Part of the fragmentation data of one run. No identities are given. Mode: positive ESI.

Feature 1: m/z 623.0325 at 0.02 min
623.032:906 558.019:290 541.011:119 540.007:999 478.986:53 477.989:423 475.995:247 457.979:55 455.987:171 415.971:179 413.972:132 393.970:216 353.958:65 351.960:75 331.952:138 329.957:47 291.935:49 289.941:85

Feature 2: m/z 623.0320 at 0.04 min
623.030:908 558.017:378 541.008:126 540.006:999 478.987:46 477.989:395 475.995:225 457.980:63 455.985:210 415.971:128 413.976:128 393.973:233 353.957:56 351.960:93 331.953:124 290.927:54 289.944:89 287.949:52

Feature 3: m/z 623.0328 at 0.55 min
623.031:865 558.014:364 541.010:141 540.006:999 477.989:404 475.993:268 455.987:178 415.974:149 413.973:146 395.968:63 393.971:255 351.959:87 333.949:53 331.952:140 291.937:55 289.940:81 287.948:54 247.932:54

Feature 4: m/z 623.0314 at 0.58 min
623.032:872 558.017:319 541.008:138 540.006:999 478.988:56 477.990:360 475.994:234 457.980:82 455.985:173 415.974:148 413.973:163 395.966:51 393.969:205 353.955:54 351.958:102 331.954:118 291.944:51 289.941:74

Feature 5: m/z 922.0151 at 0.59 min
922.023:999 683.084:47 644.000:66 376.002:66 335.022:68 212.991:50

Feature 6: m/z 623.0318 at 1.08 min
623.030:870 558.014:280 541.006:109 540.005:999 478.979:49 477.988:350 475.993:196 457.979:58 455.988:212 415.970:127 413.979:126 395.961:49 393.970:210 353.954:56 351.959:73 331.955:88 290.926:58 287.947:57

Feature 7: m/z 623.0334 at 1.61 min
623.031:987 558.015:392 541.010:97 540.006:999 478.991:55 477.989:391 475.992:253 457.982:67 455.986:189 415.973:142 413.977:157 411.976:48 393.969:260 351.960:97 333.948:48 331.955:125 289.941:68 269.937:56

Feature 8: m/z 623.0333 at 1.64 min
623.032:913 558.018:278 541.008:121 540.006:999 478.985:48 477.991:375 475.991:232 457.983:61 455.986:189 415.974:132 413.975:144 395.963:44 393.969:190 373.961:54 351.958:75 331.951:124 329.956:64 289.945:68

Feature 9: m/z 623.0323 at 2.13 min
623.032:793 558.015:346 541.007:123 540.006:999 478.992:45 477.989:364 475.993:225 457.985:46 455.986:148 415.972:132 413.977:121 393.968:193 353.953:47 351.961:91 331.954:106 290.929:43 289.945:73 269.938:44

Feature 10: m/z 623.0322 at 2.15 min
623.032:999 558.017:356 541.014:133 540.005:894 478.981:51 477.990:392 475.994:228 457.983:76 455.986:163 415.972:109 413.975:141 393.970:197 353.959:46 351.955:79 331.954:116 311.950:47 289.945:66 287.946:46

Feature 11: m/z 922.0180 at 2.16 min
790.044:660 789.942:625 644.006:999 622.044:767 302.962:598

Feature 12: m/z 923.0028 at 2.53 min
704.208:35 303.062:75 302.069:157 301.072:999 226.024:49 226.005:38

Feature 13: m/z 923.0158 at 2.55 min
923.024:298 644.038:60 643.994:61 431.948:49 320.083:49 303.076:98 303.047:87 302.070:245 302.036:95 301.070:999 226.029:71 189.080:42 158.031:40 146.067:43

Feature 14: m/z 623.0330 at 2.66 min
623.032:835 558.019:296 541.007:141 540.007:999 478.979:63 477.987:362 475.993:200 457.984:50 455.985:202 415.970:140 413.973:151 395.970:50 393.968:233 373.963:69 351.956:76 331.954:95 289.943:53 287.944:54

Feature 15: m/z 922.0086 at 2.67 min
922.016:460 304.072:31 303.070:116 302.075:124 302.035:37 301.072:999 146.069:66

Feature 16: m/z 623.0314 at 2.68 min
623.033:814 558.014:363 541.004:105 540.004:999 478.977:56 477.989:412 475.993:237 457.983:73 455.988:182 415.971:127 413.974:135 393.970:237 353.953:57 351.960:103 331.951:129 291.936:71 290.926:62 289.941:71

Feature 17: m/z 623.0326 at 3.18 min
623.031:919 558.015:297 541.009:109 540.007:999 478.991:50 477.989:382 475.993:227 457.981:75 455.987:205 415.973:138 413.976:159 393.969:245 352.947:52 351.958:71 331.953:114 291.937:57 290.927:71 289.941:74

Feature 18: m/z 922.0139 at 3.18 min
922.013:999 755.822:59 416.113:54 365.068:52 299.059:57 219.034:57

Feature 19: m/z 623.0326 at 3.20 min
623.031:898 558.015:337 541.009:132 540.007:999 478.989:58 477.988:410 475.994:279 457.980:66 455.988:209 415.971:118 413.975:149 393.970:258 353.952:57 351.960:95 331.954:105 290.929:53 289.946:74 125.991:53

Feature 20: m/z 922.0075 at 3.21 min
922.020:999 742.235:54 712.925:57 677.962:82 620.998:58 603.144:53 527.101:55 161.016:58

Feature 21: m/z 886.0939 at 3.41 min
645.036:39 644.143:36 644.009:438 590.022:37 529.210:35 524.912:37 333.169:38 330.140:33 287.043:47 267.056:35 266.070:133 266.036:34 265.071:999 243.100:33 130.068:39

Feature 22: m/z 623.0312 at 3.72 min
623.033:876 558.015:375 541.015:127 540.005:999 477.990:436 475.994:237 457.984:93 455.985:227 415.973:126 413.976:151 393.970:252 373.960:49 353.955:74 351.958:97 331.950:128 309.948:54 289.945:87 287.945:52

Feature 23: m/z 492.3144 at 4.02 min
317.218:48 317.171:65 299.251:100 298.274:160 298.234:97 281.267:110 280.262:999 279.234:64 268.257:52 263.256:88 262.252:455 258.144:49 250.253:163 149.129:54 147.108:56 141.012:156 131.026:54 105.072:53

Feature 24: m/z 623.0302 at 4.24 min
623.031:909 558.019:357 541.011:134 540.007:999 478.988:72 477.990:444 475.991:243 457.983:85 455.990:184 415.970:165 413.977:159 393.969:243 351.961:97 331.955:125 329.959:61 290.930:74 289.943:89 287.944:62

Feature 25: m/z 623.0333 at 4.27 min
623.033:945 558.017:312 541.005:118 540.007:999 478.980:48 477.990:370 475.995:218 457.978:66 455.987:173 415.974:120 413.976:168 393.971:244 351.961:94 333.954:52 331.956:129 291.939:58 289.943:84 204.975:53

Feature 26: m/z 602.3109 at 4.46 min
602.302:999 600.289:205 600.205:86 599.275:102 598.718:43 475.160:41 395.298:48 297.192:44 207.024:44 206.043:40 194.950:38 173.126:42 164.118:39 125.027:40

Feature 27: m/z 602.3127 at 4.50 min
602.309:999 600.284:150 599.260:41 596.288:33 582.279:24 578.279:19 578.219:19 574.237:24 566.286:23 558.225:19 532.249:19 121.104:20

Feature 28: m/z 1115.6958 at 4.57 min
603.302:45 602.304:67 580.319:58 562.324:43 558.334:57 540.342:76 540.310:72 523.329:78 522.326:220 522.294:85 522.249:47 506.310:96 505.314:350 505.256:74 504.314:999 504.243:132 502.301:46 379.306:74

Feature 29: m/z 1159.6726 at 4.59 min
605.328:63 604.325:118 604.279:67 603.321:315 603.263:146 602.303:999 602.153:57 601.289:65 600.300:125 583.332:76 581.331:75 580.329:99 560.252:60 526.247:67 505.329:50 505.278:50 504.300:87 369.238:52

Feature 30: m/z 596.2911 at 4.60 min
596.290:999 594.258:151 579.290:153 579.257:90 578.272:223 576.278:135 576.237:115 561.283:64 560.257:173 542.309:73 542.257:78 470.294:85 452.275:88 451.261:65 422.153:63 398.167:63 157.098:64 148.002:382

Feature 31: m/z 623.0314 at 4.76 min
623.032:999 558.015:290 541.009:117 540.006:973 478.986:43 477.990:382 475.993:226 457.982:62 455.988:192 415.972:140 413.975:143 393.969:210 353.957:59 351.961:72 331.955:99 289.942:56 287.946:43 269.940:43

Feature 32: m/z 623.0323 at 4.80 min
623.032:987 558.018:331 541.008:114 540.006:999 478.985:47 477.988:437 475.993:226 457.983:61 455.987:188 415.973:171 413.976:154 393.970:221 373.963:50 353.952:63 351.960:94 331.954:126 289.942:73 287.947:49

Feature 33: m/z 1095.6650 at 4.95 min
561.305:61 560.302:226 558.352:47 542.330:33 541.335:106 540.335:278 539.322:49 538.320:149 524.324:65 523.329:366 522.322:999 521.316:106 520.309:269 505.319:52 504.313:172 502.294:48

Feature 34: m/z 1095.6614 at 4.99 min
580.327:34 560.304:46 541.341:38 540.333:120 539.318:44 538.319:111 524.324:64 523.326:301 522.323:999 521.316:45 520.308:183 504.311:65

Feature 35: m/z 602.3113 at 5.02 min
602.307:999 600.306:258 576.277:47 527.280:34 424.338:32 377.284:62 369.309:48 303.216:44 280.119:36 270.198:37 171.113:35 159.025:37 135.118:36 97.106:36

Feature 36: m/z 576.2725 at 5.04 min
576.268:999 560.304:116 560.244:67 544.293:69 543.289:69 542.290:268 522.328:43 417.275:110 383.329:89 379.295:40 283.237:51 253.196:50 201.164:46 187.141:45 163.151:43 148.002:252 141.015:46 123.114:37

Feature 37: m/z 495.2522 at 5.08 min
493.272:144 476.261:65 475.253:75 382.321:58 381.306:109 354.257:57 322.254:56 319.227:397 279.220:66 217.032:999 199.018:498 181.006:84 173.135:120 165.087:55 159.085:65 149.132:68 123.081:70 105.074:63

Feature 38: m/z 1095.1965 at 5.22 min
1084.711:31 1083.711:38 566.334:86 565.338:254 564.330:689 547.328:44 546.322:134 543.358:40 542.352:111 528.307:39 526.339:44 525.343:117 524.338:327 508.334:84 507.331:360 506.329:999

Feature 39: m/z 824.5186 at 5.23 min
566.340:45 565.336:174 564.333:537 548.315:33 547.322:143 546.319:339 529.317:84 528.311:273 525.334:49 524.339:81 508.334:112 507.331:320 506.328:999

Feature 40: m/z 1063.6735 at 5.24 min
525.339:50 524.338:80 509.338:44 508.325:160 507.332:566 506.330:999 506.212:36 505.314:56 504.314:197

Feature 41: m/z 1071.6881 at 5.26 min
564.332:48 543.357:43 542.351:152 526.339:32 525.342:135 524.340:375 508.331:87 507.331:343 506.328:999

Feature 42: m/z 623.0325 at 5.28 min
623.031:985 558.019:312 541.010:102 540.005:999 478.988:52 477.989:395 475.992:219 457.986:70 455.986:197 415.972:142 413.978:160 395.966:45 393.970:220 373.959:49 353.957:58 351.960:95 331.954:114 289.941:64

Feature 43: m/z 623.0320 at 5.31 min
623.031:923 558.015:342 541.005:119 540.006:999 478.986:43 477.989:378 475.993:218 457.979:63 455.985:192 415.972:140 413.976:132 395.968:45 393.969:205 353.953:54 351.956:74 331.953:119 289.941:62 287.947:44

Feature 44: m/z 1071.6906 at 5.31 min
543.345:48 542.351:95 526.344:46 525.341:120 524.339:384 508.329:86 507.332:372 506.327:999

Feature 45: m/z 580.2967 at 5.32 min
580.298:999 564.291:36 563.292:62 562.279:170 560.260:13 546.292:13 545.284:29 544.277:90 403.321:11 384.328:22 383.327:24 365.317:14 271.244:12 253.189:11 215.180:19 214.163:12 163.150:19 148.003:13

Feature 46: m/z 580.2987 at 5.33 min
580.298:999 578.281:28 564.288:41 563.293:58 563.241:16 562.286:214 562.208:21 545.256:40 544.266:121 383.336:12 365.301:12 283.212:13 227.171:14 215.167:16 193.162:13 184.078:13 161.130:24 148.004:18

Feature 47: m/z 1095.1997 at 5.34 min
1084.703:34 1083.708:37 566.332:95 565.335:254 564.332:793 564.218:38 559.390:35 547.312:37 546.324:139 543.343:34 542.352:109 528.312:51 526.340:33 525.341:85 524.339:391 508.330:118 507.332:290 506.329:999

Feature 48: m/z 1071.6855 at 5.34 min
564.340:33 543.360:33 542.347:105 526.342:48 525.336:151 524.341:326 508.330:96 507.331:341 506.329:999

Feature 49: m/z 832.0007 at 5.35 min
587.330:38 586.314:128 566.333:48 565.336:191 564.332:719 547.329:126 546.324:404 544.279:40 529.313:120 528.311:371 524.340:60 509.347:43 508.326:117 507.329:295 506.329:999 356.189:44 344.185:38 201.169:45

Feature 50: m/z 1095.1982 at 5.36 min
566.335:78 565.335:230 564.332:709 547.329:52 546.325:127 542.354:143 528.310:39 526.341:31 525.342:113 524.339:329 522.336:33 508.335:93 507.334:314 506.327:999

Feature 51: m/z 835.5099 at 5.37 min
587.321:70 586.313:201 566.337:81 565.334:373 564.331:965 564.235:62 548.318:88 547.321:245 546.319:678 546.228:67 544.273:62 530.319:56 529.313:197 528.313:478 524.334:82 508.333:70 507.333:264 506.329:999

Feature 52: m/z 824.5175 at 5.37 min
566.338:71 565.335:230 564.331:562 548.318:60 547.326:140 546.321:498 546.229:30 530.313:31 529.309:94 528.306:260 524.336:94 509.333:42 508.330:70 507.330:380 506.329:999 201.155:42

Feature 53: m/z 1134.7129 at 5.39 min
593.373:31 587.322:32 586.313:51 565.334:36 564.334:134 546.324:45 528.310:58 524.341:86 508.323:62 507.331:308 506.329:999 418.339:60 417.334:249 400.325:40 399.328:48 381.311:36

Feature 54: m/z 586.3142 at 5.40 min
586.315:999 584.293:38 583.304:17 583.263:22 581.302:22 580.280:37 568.313:53 568.220:22 560.289:17 560.245:37 558.070:17 558.010:22 544.302:32 215.168:21 173.136:29 149.131:18 147.116:17 145.100:17

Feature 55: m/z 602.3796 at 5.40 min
600.323:116 508.333:133 507.331:333 506.321:999 424.254:116 382.306:180 381.313:434 330.171:143 250.116:192 243.210:122 215.176:262 202.164:172 201.164:236 189.163:108 185.135:116 161.136:158 149.135:140 126.025:112

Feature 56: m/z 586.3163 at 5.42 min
586.314:999 584.284:40 584.228:19 583.262:17 581.312:15 580.289:26 568.308:29 566.258:19 566.093:14 562.295:20 559.008:14 558.022:13 504.108:13 411.365:16 257.187:12 175.158:16 126.025:22 107.083:22

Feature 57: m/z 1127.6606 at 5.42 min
1127.662:145 1105.689:40 1051.613:39 588.325:50 588.289:55 587.319:350 586.313:999 586.195:49 566.329:84 565.334:134 564.336:421 547.323:56 546.314:142 528.321:54 524.335:55 524.293:39 507.330:111 506.333:185

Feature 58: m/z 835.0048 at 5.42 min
587.313:81 586.318:215 586.272:100 566.333:90 565.340:325 564.332:999 548.315:75 548.272:65 547.315:199 546.322:769 530.307:64 529.316:241 528.310:591 508.338:86 507.333:261 506.328:665 506.238:75 381.310:69

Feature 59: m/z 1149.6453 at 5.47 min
1149.649:351 1145.601:72 1144.681:53 1144.632:89 1143.636:89 588.314:129 587.315:392 586.313:999 566.346:76 565.330:96 564.322:175 546.314:214 528.315:157 524.345:63 507.321:163 506.319:231 506.237:63 383.320:55

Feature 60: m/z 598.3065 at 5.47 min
598.304:194 573.284:95 560.242:121 385.353:154 369.345:98 368.338:331 367.333:999 257.227:170 255.213:162 215.181:213 203.180:188 189.166:106 177.166:90 175.147:135 161.135:176 159.032:139 149.134:90 141.019:393

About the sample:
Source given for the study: animalia
MS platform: maXis
Preparation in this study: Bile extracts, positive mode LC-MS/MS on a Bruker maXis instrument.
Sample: material: gallbladder; method: positive mode LC-MS/MS, maXis
Dataset: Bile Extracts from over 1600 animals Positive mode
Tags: Bile Acids, Animals, Bile Salts
